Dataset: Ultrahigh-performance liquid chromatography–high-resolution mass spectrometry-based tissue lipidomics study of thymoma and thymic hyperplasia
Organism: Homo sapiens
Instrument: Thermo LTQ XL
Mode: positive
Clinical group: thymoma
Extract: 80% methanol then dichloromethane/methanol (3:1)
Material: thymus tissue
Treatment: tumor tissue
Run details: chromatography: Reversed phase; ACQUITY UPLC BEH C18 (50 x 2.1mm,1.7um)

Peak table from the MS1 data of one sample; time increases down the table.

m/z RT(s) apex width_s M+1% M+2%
860.664 134 2.7e4 8 36 12
962.670 136 9.7e4 8 55 14
104.106 137 1.4e5 5 - -
955.566 137 2.8e4 9 64 20
103.850 137 2.4e4 8 - -
290.284 139 2.4e4 7 17 -
816.638 139 2.3e4 8 39 13
118.086 142 1.6e5 6 - -
104.106 142 1.5e5 12 - -
504.358 142 5.7e4 6 15 -
476.327 142 2.1e4 8 23 -
772.612 144 2.6e4 8 42 -
510.449 146 1.6e4 11 - -
118.086 147 1.6e5 5 - -
195.122 148 2.2e4 53 - -
610.429 149 1.8e4 11 31 -
104.106 150 1.3e5 5 - -
728.585 150 2.7e4 8 44 -
118.086 152 1.6e5 5 - -
670.465 153 3.3e4 9 28 7
104.106 154 1.1e5 7 - -
103.122 154 3.7e4 183 - -
118.086 155 1.6e5 10 - -
684.560 156 3.1e4 9 31 8
355.331 157 2.6e4 8 16 -
295.274 158 1.5e4 9 16 -
324.216 161 2.0e4 39 - -
118.086 162 1.5e5 5 - -
118.086 164 1.6e5 5 - -
283.299 164 1.1e5 10 13 -
104.106 164 1.1e5 40 - -
241.252 164 1.1e5 10 11 -
130.158 164 3.5e4 145 - -
640.533 164 3.1e4 9 27 -
516.423 165 1.9e4 11 24 -
266.284 168 4.9e4 8 11 -
309.314 168 2.4e4 10 15 -
116.070 169 6.7e4 36 - -
596.507 169 2.8e4 8 25 -
774.561 170 2.0e4 11 30 14
